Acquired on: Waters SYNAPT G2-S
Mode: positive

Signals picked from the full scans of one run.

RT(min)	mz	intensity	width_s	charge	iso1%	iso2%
1.34	168.947	1.9e2	11	-	-	-
1.34	219.046	1.5e2	11	-	-	-
1.34	159.961	1.4e2	10	-	-	-
1.34	110.955	1.2e2	29	-	-	-
1.34	88.978	1.1e2	8	-	-	-
1.34	136.914	6.9e1	13	-	-	-
1.36	182.954	2.9e2	17	-	-	-
1.36	218.854	1.8e2	4	-	-	-
1.36	188.927	1.2e2	14	-	-	-
1.36	113.934	1.0e2	13	-	-	-
1.36	234.851	9.9e1	11	-	-	-
1.36	194.943	9.6e1	8	-	-	-
1.37	278.819	1.3e2	4	-	-	-
1.37	279.852	1.1e2	9	-	-	-
1.39	140.953	2.1e2	8	-	-	-
1.39	262.846	1.9e2	9	-	-	-
1.39	267.888	1.7e2	4	-	-	-
1.39	196.903	1.1e2	19	-	-	-
1.39	136.919	1.0e2	6	-	-	-
1.40	108.957	2.3e2	7	-	-	-
1.40	207.976	1.8e2	14	-	-	-
1.40	157.995	1.3e2	19	-	-	-
1.40	121.966	1.2e2	15	-	-	-
1.40	155.967	1.1e2	7	-	-	-
1.42	241.874	3.4e2	20	-	-	-
1.42	185.914	1.0e2	7	-	-	-
1.43	241.871	4.6e2	29	-	-	-
1.43	104.003	4.3e2	14	-	-	-
1.43	116.971	2.5e2	7	-	-	-
1.43	152.896	1.9e2	7	-	-	-
1.43	187.916	1.7e2	26	-	-	-
1.43	219.888	1.2e2	12	-	-	-
1.43	184.915	1.2e2	11	-	-	-
1.43	111.979	7.9e1	9	-	-	-
1.45	217.849	2.8e2	12	-	-	-
1.45	130.001	2.5e2	9	-	-	-
1.45	145.921	1.7e2	7	-	-	-
1.45	159.959	9.6e1	12	-	-	-
1.45	191.922	8.8e1	7	-	-	-
1.46	268.898	4.1e2	8	-	-	-
1.46	141.977	2.3e2	13	-	-	-
1.46	143.954	2.3e2	12	-	-	-
1.46	124.949	1.9e2	6	-	-	-
1.46	149.899	1.3e2	12	-	-	-
1.46	161.089	1.1e2	8	-	-	-
1.50	95.969	3.9e2	10	-	-	-
1.50	115.959	2.0e2	9	-	-	-
1.50	245.876	8.5e1	11	-	-	-
1.51	117.929	4.2e2	13	-	-	-
1.51	214.906	3.7e2	8	-	-	-
1.51	125.980	1.6e2	6	-	-	-
1.51	302.802	1.1e2	7	-	-	-
1.51	272.865	6.7e1	7	-	-	-
1.53	139.981	5.0e2	9	-	-	-
1.53	168.947	1.4e2	14	-	-	-
1.54	182.953	3.8e2	12	-	-	-
1.54	114.979	2.4e2	4	-	-	-
1.54	158.966	2.1e2	13	-	-	-
1.54	165.904	1.8e2	19	-	-	-
1.54	98.964	1.7e2	16	-	-	-
1.54	179.982	1.6e2	17	-	-	-
1.54	392.798	1.6e2	14	-	-	-
1.54	141.927	1.2e2	7	-	-	-
1.54	191.132	1.0e2	7	-	-	-
1.54	301.057	8.7e1	4	-	-	-
1.56	136.055	2.7e2	14	-	-	-
1.56	133.922	1.5e2	4	-	-	-
1.57	138.957	3.7e2	12	-	-	-
1.57	176.978	2.2e2	5	-	-	-
1.57	183.107	2.1e2	7	-	-	-
1.57	229.850	1.0e2	13	-	-	-
1.57	103.950	8.9e1	6	-	-	-
1.57	186.914	8.0e1	8	-	-	-
1.58	114.963	3.6e2	9	-	-	-
1.58	428.017	1.2e2	9	-	-	-
1.58	250.887	9.7e1	10	-	-	-
1.58	161.003	9.0e1	6	-	-	-
1.60	113.936	1.2e2	11	-	-	-
1.61	137.957	2.6e2	15	-	-	-
1.61	301.065	1.2e2	6	-	-	-
1.63	169.898	1.7e2	30	-	-	-
1.63	219.886	1.3e2	7	-	-	-
1.63	225.875	5.7e1	4	-	-	-
1.64	102.008	3.4e2	11	-	-	-
1.64	218.917	2.7e2	13	-	-	-
1.64	120.006	1.4e2	7	-	-	-
1.64	132.989	1.1e2	14	-	-	-
1.66	139.956	2.5e2	18	-	-	-
1.66	111.965	2.5e2	8	-	-	-
1.66	98.969	1.9e2	7	-	-	-
1.66	293.832	1.2e2	11	-	-	-
1.69	100.928	3.4e2	6	-	-	-
1.69	138.958	2.8e2	8	-	-	-
1.69	173.070	2.1e2	14	-	-	-
1.69	280.859	1.7e2	17	-	-	-
1.69	209.971	1.6e2	7	-	-	-
1.69	140.061	1.3e2	16	-	-	-
1.69	102.950	1.3e2	8	-	-	-
1.71	192.931	1.6e2	22	-	-	-
1.71	193.900	1.5e2	11	-	-	-
1.71	60.984	8.1e1	10	-	-	-
1.71	232.932	7.7e1	7	-	-	-
1.72	165.976	1.3e2	13	-	-	-
1.72	96.967	1.2e2	8	-	-	-
1.72	185.918	1.0e2	8	-	-	-
1.72	189.918	1.0e2	3	-	-	-
1.72	214.886	9.5e1	8	-	-	-
1.72	111.086	8.5e1	9	-	-	-
1.75	413.245	2.7e2	11	-	-	-
1.75	218.856	1.9e2	6	-	-	-
1.75	142.955	1.8e2	25	-	-	-
1.75	118.082	1.7e2	5	-	-	-
1.75	199.171	1.7e2	28	-	-	-
1.75	78.981	1.4e2	23	-	-	-
1.77	167.909	2.5e2	12	-	-	-
1.77	181.979	1.6e2	8	-	-	-
1.77	101.960	1.3e2	17	-	-	-
1.77	93.971	1.1e2	6	-	-	-
1.77	624.099	1.0e2	6	-	-	-
1.77	152.897	9.2e1	7	-	-	-
1.78	140.954	1.6e2	21	-	-	-
1.78	167.905	1.2e2	7	-	-	-
1.80	156.956	4.3e2	15	-	-	-
1.80	100.927	3.6e2	4	-	-	-
1.80	214.908	2.4e2	3	-	-	-
1.80	201.878	2.1e2	26	-	-	-
1.80	191.908	2.1e2	9	-	-	-
1.80	124.950	1.6e2	18	-	-	-
1.81	98.980	1.8e2	4	-	-	-
1.81	176.976	1.7e2	13	-	-	-
1.81	173.071	1.6e2	6	-	-	-
1.81	151.915	1.6e2	18	-	-	-
1.81	70.938	1.2e2	13	-	-	-
1.81	302.807	1.1e2	10	-	-	-
1.81	183.913	6.3e1	4	-	-	-
1.83	158.954	4.0e2	44	-	-	-
1.83	262.847	2.8e2	11	-	-	-
1.83	131.075	1.4e2	27	-	-	-
1.83	186.946	1.1e2	12	-	-	-
1.84	183.104	2.7e2	36	-	-	-
1.84	258.873	2.5e2	7	-	-	-
1.84	192.926	1.8e2	6	-	-	-
1.84	177.119	1.5e2	8	-	-	-
1.84	229.848	1.1e2	12	-	-	-
1.84	186.915	8.8e1	7	-	-	-
1.84	126.967	7.9e1	10	-	-	-
1.84	157.996	6.8e1	8	-	-	-
1.84	281.034	6.7e1	9	-	-	-
1.86	191.927	3.0e2	17	-	-	-
1.86	202.883	1.8e2	11	-	-	-
1.86	161.089	1.5e2	14	-	-	-
1.86	259.879	1.5e2	4	-	-	-
1.86	120.007	1.4e2	8	-	-	-
1.87	236.924	1.7e2	8	-	-	-
1.91	230.884	1.7e2	10	-	-	-
1.91	296.829	9.8e1	10	-	-	-
1.91	187.117	9.3e1	8	-	-	-
1.91	71.926	6.1e1	11	-	-	-
1.92	168.946	1.5e2	10	-	-	-
1.92	192.933	1.4e2	6	-	-	-
1.92	317.033	1.0e2	9	-	-	-
1.92	193.907	8.9e1	4	-	-	-
1.94	175.911	1.8e2	9	-	-	-
1.94	152.050	1.6e2	15	-	-	-
1.94	428.014	1.4e2	14	-	-	-
1.94	109.964	1.1e2	8	-	-	-
1.95	218.917	2.7e2	14	-	-	-
1.95	268.897	2.7e2	9	-	-	-
1.95	196.905	1.2e2	10	-	-	-
1.95	60.984	7.5e1	6	-	-	-
1.97	185.884	1.2e2	23	-	-	-
1.97	131.924	2.9e2	17	-	-	-
1.97	213.945	2.0e2	9	-	-	-
1.97	197.119	2.0e2	4	-	-	-
1.97	143.953	1.3e2	15	-	-	-
1.99	137.958	2.3e2	14	-	-	-
1.99	114.964	2.3e2	4	-	-	-
1.99	115.957	2.0e2	13	-	-	-
1.99	344.884	1.7e2	5	-	-	-
2.00	171.141	2.7e2	24	-	-	-
2.00	185.912	1.0e2	7	-	-	-
2.02	134.936	2.5e2	17	-	-	-
2.02	167.965	1.3e2	7	-	-	-
2.02	162.990	7.1e1	9	-	-	-
2.03	110.970	3.1e2	23	-	-	-
2.03	272.866	2.6e2	8	-	-	-
2.03	295.913	2.1e2	6	-	-	-
2.03	88.978	1.1e2	13	-	-	-
2.03	199.931	7.8e1	4	-	-	-
2.04	328.909	1.8e2	5	-	-	-
2.04	114.979	1.8e2	9	-	-	-
2.04	246.946	1.6e2	5	-	-	-
2.04	128.964	1.4e2	6	-	-	-
2.04	318.868	1.3e2	23	-	-	-
2.06	100.927	2.6e2	5	-	-	-
2.06	256.893	2.4e2	22	-	-	-
2.06	218.948	1.8e2	4	-	-	-
2.06	181.978	1.3e2	7	-	-	-
2.06	233.024	1.0e2	7	-	-	-
2.06	176.978	8.6e1	9	-	-	-
2.06	207.975	6.3e1	3	-	-	-
2.07	158.953	3.7e2	6	-	-	-
2.07	201.876	1.0e2	7	-	-	-
2.07	113.934	9.4e1	5	-	-	-
2.07	267.888	6.3e1	6	-	-	-
2.08	219.924	1.9e2	9	-	-	-
2.08	124.949	1.7e2	9	-	-	-
2.08	118.081	1.5e2	13	-	-	-
2.08	179.982	1.2e2	15	-	-	-
2.08	141.929	1.2e2	26	-	-	-
2.08	140.061	1.0e2	15	-	-	-
2.08	217.941	9.2e1	10	-	-	-
2.12	111.963	4.0e2	26	-	-	-
2.12	108.957	2.2e2	11	-	-	-
2.12	230.876	1.2e2	7	-	-	-
2.13	117.954	1.5e2	19	-	-	-
2.13	135.986	1.0e2	9	-	-	-
2.15	182.950	1.8e2	16	-	-	-
2.16	98.980	1.6e2	7	-	-	-
2.17	138.962	3.1e2	5	-	-	-
2.17	267.920	3.1e2	16	-	-	-
2.17	446.931	2.9e2	4	-	-	-
2.17	270.914	2.4e2	2	-	-	-
2.17	246.946	1.9e2	6	-	-	-
2.17	292.965	1.8e2	14	-	-	-
2.17	178.954	1.6e2	11	-	-	-
2.17	145.028	1.6e2	20	-	-	-
2.17	197.120	1.1e2	16	-	-	-
2.18	200.938	5.0e2	15	-	-	-
2.18	218.947	2.2e2	10	-	-	-
2.18	218.920	2.0e2	5	-	-	-
2.18	161.088	1.4e2	5	-	-	-
2.18	127.949	1.2e2	4	-	-	-
2.18	222.105	6.7e1	7	-	-	-
2.20	289.959	5.0e2	5	-	-	-
2.20	114.960	4.0e2	12	-	-	-
2.20	256.984	3.0e2	13	-	-	-
2.20	407.979	3.0e2	7	-	-	-
2.20	367.931	2.3e2	7	-	-	-
2.20	167.966	1.9e2	8	-	-	-
2.20	185.916	1.6e2	8	-	-	-
2.20	269.905	1.6e2	15	-	-	-
2.20	238.970	1.5e2	8	-	-	-
2.21	344.881	3.6e2	5	-	-	-
2.21	189.947	2.4e2	10	-	-	-
2.21	254.945	2.3e2	10	-	-	-
2.21	115.959	2.2e2	17	-	-	-
2.21	169.982	1.8e2	15	-	-	-
2.21	184.917	1.8e2	6	-	-	-
2.21	193.897	1.7e2	10	-	-	-
2.21	124.952	1.7e2	5	-	-	-
2.21	334.928	1.7e2	5	-	-	-
2.21	240.962	1.1e2	8	-	-	-
2.21	461.893	5.6e1	4	-	-	-
2.22	167.908	2.6e2	19	-	-	-
2.22	187.917	2.0e2	4	-	-	-
2.22	259.017	1.2e2	5	-	-	-
2.24	138.964	5.0e2	9	-	-	-
2.24	213.946	3.3e2	5	-	-	-
2.24	328.910	2.7e2	5	-	-	-
2.24	190.954	1.5e2	9	-	-	-
2.24	138.050	6.4e1	4	-	-	-
2.25	218.856	1.5e2	27	-	-	-
2.25	170.088	1.5e2	14	-	-	-
2.26	213.969	3.8e2	19	-	-	-
2.26	301.059	2.6e2	8	-	-	-
2.26	110.972	2.3e2	9	-	-	-
2.26	184.875	2.2e2	4	-	-	-
2.26	272.866	1.2e2	14	-	-	-
2.28	280.085	3.4e2	3	-	-	-
2.28	155.968	1.8e2	11	-	-	-
2.28	112.963	1.7e2	5	-	-	-
2.28	145.959	1.5e2	3	-	-	-
2.29	208.934	3.7e2	9	-	-	-
2.29	194.107	2.5e2	12	-	-	-
2.33	98.965	2.6e2	9	-	-	-
2.33	156.035	2.5e2	12	-	-	-
2.33	94.961	2.2e2	13	-	-	-
2.33	124.950	1.7e2	15	-	-	-
2.33	141.929	1.6e2	9	-	-	-
2.33	233.022	1.1e2	10	-	-	-
2.33	131.966	8.7e1	12	-	-	-
2.35	223.895	2.6e2	9	-	-	-
2.35	202.884	1.7e2	8	-	-	-
2.35	131.077	1.2e2	11	-	-	-
2.36	219.924	1.9e2	5	-	-	-
2.36	243.873	9.0e1	4	-	-	-
2.38	199.172	1.2e2	7	-	-	-
2.39	214.906	2.9e2	4	-	-	-
2.39	110.970	2.5e2	5	-	-	-
2.39	192.930	2.3e2	6	-	-	-
2.39	173.070	1.7e2	11	-	-	-
2.39	152.896	1.4e2	14	-	-	-
2.39	150.908	1.2e2	5	-	-	-
2.39	209.973	1.1e2	9	-	-	-
2.41	142.954	1.9e2	8	-	-	-
2.41	279.851	1.3e2	14	-	-	-
2.42	130.001	1.9e2	7	-	-	-
2.42	191.911	1.6e2	7	-	-	-
2.44	134.936	3.3e2	5	-	-	-
2.44	158.954	3.3e2	19	-	-	-
2.44	125.981	2.2e2	7	-	-	-
2.44	136.056	2.1e2	14	-	-	-
2.44	143.952	2.0e2	8	-	-	-
2.44	214.909	1.5e2	5	-	-	-
2.44	191.132	1.4e2	10	-	-	-
2.44	140.987	1.2e2	11	-	-	-
2.44	193.896	1.1e2	4	-	-	-
2.45	268.898	2.6e2	19	-	-	-
2.45	192.932	2.2e2	2	-	-	-
2.45	122.054	1.4e2	9	-	-	-
2.45	118.915	7.2e1	6	-	-	-
2.47	236.926	2.6e2	4	-	-	-
2.47	78.981	2.2e2	19	-	-	-
2.47	102.950	1.0e2	6	-	-	-
2.47	197.118	7.6e1	8	-	-	-
2.48	166.952	1.7e2	9	-	-	-
2.48	131.997	1.5e2	7	-	-	-
2.48	247.876	9.6e1	8	-	-	-
2.49	241.871	3.5e2	16	-	-	-
2.49	145.923	2.3e2	12	-	-	-
2.49	138.955	2.1e2	5	-	-	-
2.49	191.923	1.4e2	8	-	-	-
2.49	93.970	1.4e2	15	-	-	-
2.52	246.850	3.7e2	7	-	-	-
2.52	100.928	2.6e2	24	-	-	-
2.52	156.882	1.3e2	17	-	-	-
2.52	155.969	1.3e2	6	-	-	-
2.52	71.927	1.2e2	8	-	-	-
2.52	302.805	1.1e2	11	-	-	-
2.54	230.878	4.3e2	5	-	-	-
2.54	117.929	3.5e2	5	-	-	-
2.54	141.978	2.5e2	17	-	-	-
2.54	201.877	2.2e2	19	-	-	-
2.54	219.924	1.8e2	7	-	-	-
2.54	229.131	1.0e2	8	-	-	-
2.54	196.901	7.8e1	8	-	-	-
2.56	258.872	3.7e2	9	-	-	-
2.56	181.977	2.0e2	10	-	-	-
2.56	187.913	1.7e2	21	-	-	-
2.57	247.880	1.7e2	14	-	-	-
2.58	102.008	4.7e2	7	-	-	-
2.58	150.907	1.4e2	4	-	-	-
2.58	179.979	1.2e2	3	-	-	-
2.60	139.956	2.7e2	10	-	-	-
2.60	213.878	2.3e2	14	-	-	-
2.60	140.956	2.3e2	9	-	-	-
2.60	161.003	2.2e2	8	-	-	-
2.60	184.914	1.1e2	17	-	-	-
2.60	186.949	8.6e1	7	-	-	-
2.60	191.908	8.4e1	3	-	-	-
2.61	175.911	1.6e2	19	-	-	-
2.61	275.876	1.3e2	11	-	-	-
2.62	165.903	2.0e2	5	-	-	-
2.62	114.978	1.6e2	28	-	-	-
2.64	98.981	1.4e2	5	-	-	-
2.64	185.879	9.6e1	7	-	-	-
2.65	136.925	4.2e2	7	-	-	-
2.65	138.958	2.8e2	26	-	-	-
2.65	236.928	1.5e2	9	-	-	-
2.65	207.974	1.2e2	7	-	-	-
2.66	176.977	1.8e2	14	-	-	-
2.66	179.982	1.3e2	3	-	-	-
2.66	110.004	9.0e1	9	-	-	-
2.66	88.977	5.5e1	10	-	-	-
2.67	429.220	1.9e2	7	-	-	-
2.67	157.953	1.8e2	10	-	-	-
2.67	136.915	1.7e2	14	-	-	-
2.67	177.119	1.6e2	9	-	-	-
2.67	138.966	1.2e2	5	-	-	-
2.67	195.109	8.1e1	15	-	-	-
2.67	181.916	6.7e1	8	-	-	-
2.69	182.953	3.5e2	7	-	-	-
2.69	71.926	2.2e2	5	-	-	-
2.69	133.922	1.5e2	5	-	-	-
2.69	152.896	1.5e2	15	-	-	-
2.69	70.938	1.4e2	7	-	-	-
2.70	139.983	3.8e2	7	-	-	-
2.70	258.875	2.8e2	8	-	-	-
2.70	111.963	2.6e2	11	-	-	-
2.70	262.848	1.7e2	8	-	-	-
2.70	158.964	1.6e2	6	-	-	-
2.70	186.916	1.2e2	10	-	-	-
2.70	428.015	1.0e2	10	-	-	-
2.74	101.960	1.8e2	14	-	-	-
2.74	155.967	1.6e2	10	-	-	-
2.74	248.851	8.0e1	9	-	-	-
2.75	189.928	1.3e2	9	-	-	-
2.77	181.976	1.7e2	8	-	-	-
2.77	280.856	1.5e2	11	-	-	-
2.77	226.866	1.3e2	5	-	-	-
2.78	149.015	3.6e2	9	-	-	-
2.78	218.856	2.0e2	6	-	-	-
2.78	217.094	1.9e2	11	-	-	-
2.78	178.902	1.3e2	20	-	-	-
2.78	193.899	1.1e2	11	-	-	-
2.79	218.918	3.3e2	7	-	-	-
2.79	192.930	2.6e2	5	-	-	-
2.79	93.971	1.9e2	6	-	-	-
2.79	130.003	1.7e2	9	-	-	-
